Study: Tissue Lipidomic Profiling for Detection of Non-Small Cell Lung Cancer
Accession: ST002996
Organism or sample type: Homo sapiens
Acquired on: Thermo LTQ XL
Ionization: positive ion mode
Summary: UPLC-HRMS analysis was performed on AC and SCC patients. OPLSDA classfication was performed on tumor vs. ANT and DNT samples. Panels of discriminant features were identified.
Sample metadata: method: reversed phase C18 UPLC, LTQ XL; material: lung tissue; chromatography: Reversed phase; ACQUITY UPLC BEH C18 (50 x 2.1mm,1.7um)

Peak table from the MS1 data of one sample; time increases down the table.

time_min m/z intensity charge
15.55 761.6479 5.5e4 1
15.55 618.6169 5.4e4 1
15.55 855.7282 2.2e4 -
15.56 886.7486 2.2e5 1
15.56 681.6858 7.9e4 1
15.56 936.7633 4.8e4 -
15.56 956.7898 4.4e4 -
15.56 900.6669 3.3e4 1
15.56 658.6096 3.2e4 1
15.58 804.6846 1.9e5 1
15.58 846.2909 8.7e4 1
15.58 668.6179 7.9e4 1
15.58 694.6337 7.3e4 1
15.58 647.5568 3.1e4 -
15.58 884.7108 2.4e4 1
15.59 670.6337 3.5e4 1
15.59 1267.1675 3.0e4 1
15.59 861.7371 3.0e4 -
15.59 806.5538 2.9e4 1
15.59 1272.1278 2.5e4 1
15.59 816.7299 2.3e4 -
15.59 338.3413 2.2e4 -
15.59 607.5635 2.2e4 -
15.61 836.6506 5.9e4 1
15.61 666.6387 4.1e4 1
15.61 704.6540 3.4e4 1
15.61 937.7670 3.1e4 -
15.61 660.6640 3.0e4 1
15.61 962.7788 2.4e4 1
15.62 687.5700 7.8e4 1
15.62 939.7828 4.8e4 -
15.62 720.6490 4.6e4 1
15.62 1206.7942 2.8e4 -
15.64 786.6369 1.3e5 1
15.64 838.6671 1.2e5 1
15.64 840.6852 1.1e5 1
15.64 710.6279 4.4e4 1
15.64 816.6482 3.4e4 1
15.64 679.7059 2.9e4 1
15.64 684.6124 2.7e4 -
15.64 746.6644 2.5e4 1
15.65 608.6332 1.5e5 1
15.65 980.2771 1.3e5 1
15.65 940.7956 7.3e4 1
15.67 961.6409 2.2e4 1
15.68 890.7221 9.2e4 1
15.68 826.7116 2.8e4 -
15.68 896.6339 2.7e4 1
15.70 898.7248 1.3e5 1
15.70 227.1642 3.2e4 -
15.70 1052.7877 2.9e4 1
15.71 922.7246 9.2e4 1
15.71 938.7796 6.7e4 -
15.73 846.6937 2.3e5 1
15.73 682.6126 5.2e4 1
15.73 638.6442 4.3e4 1
15.73 710.6429 3.8e4 -
15.73 721.7170 3.2e4 1
15.73 838.6903 2.6e4 -
15.73 967.8131 2.2e4 -
15.74 848.6390 2.3e4 -
15.76 934.8063 4.4e4 -
15.76 1421.2862 3.9e4 1
15.76 979.7825 2.5e4 -
15.77 1005.7999 2.5e4 1
15.79 672.6254 1.6e5 1
15.79 1028.7881 1.2e5 1
15.79 856.6784 7.0e4 1
15.79 1002.7723 5.4e4 1
15.79 144.4783 4.5e4 -
15.79 720.6062 4.2e4 1
15.79 1326.2983 4.0e4 1
15.79 831.7328 3.7e4 -
15.79 162.6631 2.4e4 -
15.79 144.5896 2.2e4 -
15.80 1322.2635 1.5e5 1
15.80 1054.8034 6.8e4 1
15.80 962.7571 5.2e4 1
15.80 1345.3386 4.8e4 1
15.80 197.1979 4.3e4 -
15.80 935.8090 3.6e4 -
15.80 1033.9835 2.8e4 1
15.80 199.0546 2.4e4 -
15.82 650.6667 8.8e4 1
15.82 651.6675 4.5e4 -
15.82 864.7057 2.7e4 -
15.82 650.6893 2.5e4 -
15.82 1078.8035 2.2e4 -
15.83 865.7096 3.2e4 -
15.83 650.6053 3.0e4 -
15.85 197.1949 3.5e4 -
15.85 960.8232 2.5e4 1
15.86 890.7803 2.3e5 1
15.86 908.7470 3.0e4 1
15.88 966.7524 4.3e4 1
15.88 888.6685 3.6e4 1
15.88 862.7483 3.4e4 1
15.88 622.6489 3.1e4 1
15.89 916.7388 9.3e4 1
15.89 944.8272 6.5e4 1
15.89 663.5703 5.5e4 -
15.89 708.6289 3.1e4 1
15.89 965.8002 3.1e4 -
15.89 964.7953 2.9e4 -
15.91 942.8116 9.3e4 1
15.91 920.3108 8.3e4 1
15.91 966.8100 3.6e4 -
15.91 868.7410 2.9e4 -
15.92 840.7073 1.4e5 -
15.92 177.0338 1.3e5 -
15.94 118.0858 8.3e4 -
15.94 122.1252 7.8e4 -
15.94 910.7489 6.1e4 1
15.95 1054.2963 5.7e4 1
15.95 666.5806 2.3e4 1
15.97 682.6133 1.2e5 1
15.97 102.3095 2.6e4 -
15.98 132.1015 6.4e4 -
15.98 710.6443 4.4e4 1
15.98 897.6939 3.6e4 1
15.98 1006.7828 3.2e4 1
16.00 722.6651 3.7e4 1
16.00 709.7174 2.6e4 1
16.01 1020.8000 3.3e4 1
16.01 971.7896 2.6e4 -
16.01 748.6808 2.5e4 1
16.03 840.6851 1.1e5 1
16.03 918.8116 6.8e4 1
16.03 858.7311 6.1e4 1
16.03 892.7948 4.0e4 1
16.03 884.7489 2.7e4 -
16.04 832.7150 6.0e4 1
16.04 756.7012 4.2e4 1
16.06 815.6784 4.3e4 1
16.06 815.6708 4.0e4 1
16.06 696.6498 3.1e4 1
16.06 103.1306 2.9e4 -
16.07 1030.8052 1.8e5 1
16.07 712.6449 7.1e4 1
16.07 244.1909 2.5e4 -
16.09 1004.7888 7.0e4 1
16.09 250.9561 2.6e4 -
16.10 636.6653 2.2e5 1
16.10 1056.8201 8.9e4 1
16.10 171.1491 8.2e4 -
16.10 324.2169 3.5e4 -
16.12 445.3670 3.3e4 1
16.12 902.6830 2.8e4 -
16.14 845.7420 6.6e4 1
16.14 896.7120 5.5e4 1
16.14 436.3414 3.1e4 -
16.15 874.7256 8.4e4 1
16.15 996.8011 8.3e4 1
16.15 102.0856 8.2e4 -
16.15 900.7410 7.3e4 1
16.15 102.1970 4.7e4 -
16.15 107.6430 3.7e4 -
16.15 430.4077 3.1e4 -
16.15 1022.8184 2.8e4 1
16.15 854.7226 2.7e4 1
16.17 994.7855 1.2e5 1
16.17 990.7879 5.7e4 1
16.18 898.7769 4.0e4 -
16.18 130.1586 2.2e4 -
16.20 873.6946 2.6e4 1
16.21 994.3290 8.0e4 1
16.21 197.2014 4.2e4 -
16.23 1128.3143 4.9e4 1
16.23 967.8181 3.7e4 1
16.23 940.7709 2.4e4 -
16.24 858.6959 4.1e4 1
16.24 223.6915 2.3e4 -
16.26 899.7080 1.0e5 1
16.26 863.6929 9.2e4 1
16.26 895.7936 6.4e4 1
16.26 885.6724 6.0e4 1
16.26 197.1959 5.1e4 -
16.26 941.8020 4.6e4 -
16.26 101.0851 4.3e4 -
16.26 742.5374 3.7e4 -
16.26 199.0564 3.1e4 -
16.26 720.5536 2.6e4 1
16.26 273.5079 2.4e4 -
16.27 912.7633 9.6e4 1
16.27 790.5592 9.0e4 -
16.27 100.9737 7.9e4 -
16.27 102.6448 5.0e4 -
16.29 104.9762 1.3e5 -
16.29 105.0876 7.5e4 -
16.29 1020.7996 7.4e4 1
16.29 894.7131 7.0e4 1
16.29 915.6819 4.0e4 1
16.29 886.7488 3.8e4 1
16.30 197.1916 4.4e4 -
16.33 197.1956 3.1e4 -
16.36 429.4047 1.7e5 -
16.36 894.7163 2.8e4 -
16.36 910.7816 2.7e4 1
16.37 882.7537 1.6e5 1
16.37 221.0601 2.6e4 -
